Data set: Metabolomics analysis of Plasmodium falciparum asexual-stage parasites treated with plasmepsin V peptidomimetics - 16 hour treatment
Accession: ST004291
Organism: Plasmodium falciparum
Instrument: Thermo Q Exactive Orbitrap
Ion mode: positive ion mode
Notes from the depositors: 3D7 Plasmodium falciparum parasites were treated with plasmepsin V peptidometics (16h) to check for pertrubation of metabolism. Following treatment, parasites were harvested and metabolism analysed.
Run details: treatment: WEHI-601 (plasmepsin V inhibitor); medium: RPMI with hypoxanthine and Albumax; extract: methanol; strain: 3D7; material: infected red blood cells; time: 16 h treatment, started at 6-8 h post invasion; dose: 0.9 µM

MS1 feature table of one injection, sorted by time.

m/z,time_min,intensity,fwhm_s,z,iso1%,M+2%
1053.256,30.30,3.5e4,10,-,-,-
675.337,30.31,4.3e4,17,-,-,-
592.833,30.33,3.5e4,6,-,-,-
780.801,30.36,4.7e4,34,-,-,-
885.293,30.38,4.1e4,28,-,-,-
340.315,30.38,3.8e4,33,-,-,-
340.203,30.39,4.0e4,15,-,-,-
539.847,30.39,3.9e4,8,-,-,-
633.848,30.41,4.5e4,48,-,-,-
698.542,30.41,4.1e4,15,-,-,-
129.102,30.41,3.5e4,9,-,-,-
398.884,30.41,3.4e4,15,-,-,-
239.127,30.43,4.4e4,18,-,-,-
664.347,30.43,4.3e4,5,-,-,-
340.188,30.44,5.5e4,17,-,-,-
1000.276,30.48,3.6e4,8,-,-,-
706.338,30.49,4.2e4,17,-,-,-
239.089,30.49,3.3e4,14,-,-,-
466.843,30.51,6.4e4,25,-,-,-
581.836,30.51,5.1e4,41,-,-,-
497.855,30.51,3.7e4,20,-,-,-
1083.755,30.54,4.5e4,51,-,-,-
1032.751,30.56,4.9e4,19,-,-,-
854.291,30.56,3.2e4,20,-,-,-
1053.757,30.56,3.2e4,24,-,-,-
185.042,30.59,4.9e4,6,-,-,-
317.172,30.59,4.3e4,9,-,-,-
622.356,30.59,3.7e4,13,-,-,-
538.377,30.59,3.4e4,6,-,-,-
198.128,30.61,1.6e5,34,-,-,-
475.873,30.61,4.8e4,28,-,-,-
528.855,30.64,3.6e4,16,-,-,-
958.284,30.67,3.3e4,12,-,-,-
199.131,30.69,3.5e4,19,-,-,-
227.129,30.69,3.3e4,17,-,-,-
215.128,30.70,3.4e4,5,-,-,-
340.717,30.73,3.4e4,35,-,-,-
517.865,30.75,4.6e4,9,-,-,-
539.847,30.75,4.3e4,23,-,-,-
969.273,30.75,3.8e4,9,-,-,-
770.309,30.75,3.7e4,9,-,-,-
360.891,30.75,3.7e4,11,-,-,-
165.054,30.75,3.3e4,12,-,-,-
453.892,30.75,3.2e4,8,-,-,-
251.164,30.77,7.2e4,20,-,-,-
1041.765,30.77,6.6e4,40,-,-,-
927.783,30.77,4.1e4,6,-,-,-
183.065,30.77,3.2e4,6,-,-,-
748.329,30.78,3.7e4,19,-,-,-
422.891,30.78,3.4e4,14,-,-,-
340.302,30.80,6.9e4,16,-,-,-
130.966,30.80,6.8e4,12,-,-,-
196.133,30.80,3.6e4,6,-,-,-
444.874,30.80,3.3e4,18,-,-,-
433.883,30.80,3.3e4,10,-,-,-
340.327,30.82,5.7e4,16,-,-,-
340.177,30.82,4.6e4,9,2,42,-
227.212,30.82,4.5e4,12,-,-,-
1147.732,30.82,4.3e4,5,-,-,-
453.448,30.82,4.2e4,16,-,-,-
1242.701,30.82,3.2e4,23,-,-,-
832.310,30.83,4.4e4,21,-,-,-
1125.745,30.83,4.1e4,14,-,-,-
1032.749,30.85,4.6e4,24,-,-,-
916.292,30.85,3.6e4,17,-,-,-
696.818,30.87,5.0e4,18,-,-,-
706.339,30.87,4.2e4,18,-,-,-
230.247,30.87,3.7e4,15,-,-,-
833.785,30.88,3.3e4,20,-,-,-
686.329,30.90,3.2e4,17,-,-,-
453.410,30.91,5.8e4,24,-,-,-
340.293,30.91,4.3e4,13,-,-,-
592.832,30.91,4.2e4,32,-,-,-
340.203,30.93,4.1e4,34,-,-,-
780.800,30.95,5.3e4,18,-,-,-
633.849,30.96,4.0e4,5,-,-,-
495.882,30.98,6.7e4,6,-,-,-
623.827,30.98,4.8e4,4,-,-,-
665.816,30.98,4.6e4,5,-,-,-
782.774,30.98,3.8e4,12,-,-,-
568.873,30.98,3.8e4,21,-,-,-
183.065,30.98,3.7e4,10,-,-,-
1032.089,30.98,3.5e4,16,-,-,-
340.190,31.03,5.6e4,12,-,-,-
340.339,31.03,4.2e4,3,-,-,-
342.265,31.03,3.5e4,4,-,-,-
875.773,31.06,3.6e4,10,-,-,-
499.827,31.06,3.5e4,10,-,-,-
675.337,31.08,4.8e4,19,-,-,-
843.802,31.09,3.5e4,13,-,-,-
196.105,31.14,3.2e4,6,-,-,-
592.833,31.16,5.0e4,10,-,-,-
452.359,31.16,4.1e4,5,-,-,-
530.828,31.21,6.1e4,29,-,-,-
193.143,31.21,4.0e4,40,-,-,-
1158.720,31.25,4.4e4,27,-,-,-
675.838,31.27,3.6e4,9,-,-,-
435.854,31.29,5.3e4,5,-,-,-
1074.735,31.30,5.4e4,14,-,-,-
340.315,31.30,3.7e4,19,-,-,-
453.892,31.32,4.2e4,13,-,-,-
433.883,31.32,3.2e4,6,-,-,-
453.410,31.34,6.0e4,21,-,-,-
1242.701,31.34,3.4e4,15,-,-,-
885.794,31.35,4.6e4,58,-,-,-
622.357,31.37,3.5e4,14,-,-,-
208.939,31.38,3.5e4,12,-,-,-
633.347,31.40,3.9e4,8,-,-,-
917.766,31.40,3.9e4,6,-,-,-
928.753,31.40,3.7e4,6,-,-,-
230.247,31.42,3.3e4,25,-,-,-
875.773,31.43,3.8e4,4,-,-,-
340.328,31.48,4.6e4,17,2,37,-
816.701,31.48,3.6e4,14,-,-,-
227.213,31.48,3.5e4,12,-,-,-
790.320,31.51,4.2e4,23,-,-,-
1011.765,31.51,3.7e4,14,-,-,-
1001.746,31.55,3.5e4,9,-,-,-
812.301,31.56,3.4e4,5,-,-,-
453.428,31.56,3.3e4,5,-,-,-
854.292,31.59,3.2e4,27,-,-,-
759.819,31.59,3.2e4,5,-,-,-
1022.251,31.61,3.4e4,8,-,-,-
874.301,31.66,3.9e4,14,-,-,-
1167.732,31.66,3.4e4,8,-,-,-
1032.750,31.68,3.8e4,22,-,-,-
770.310,31.68,3.3e4,8,-,-,-
453.410,31.71,6.2e4,17,-,-,-
1125.746,31.74,3.8e4,25,-,-,-
1179.727,31.76,3.5e4,15,-,-,-
644.339,31.79,3.2e4,11,-,-,-
528.855,31.81,4.1e4,12,-,-,-
227.214,31.81,3.7e4,9,-,-,-
916.294,31.81,3.3e4,10,-,-,-
231.124,31.82,3.6e4,9,-,-,-
948.104,31.89,3.4e4,13,-,-,-
453.892,31.92,4.3e4,8,-,-,-
844.774,31.93,3.2e4,9,-,-,-
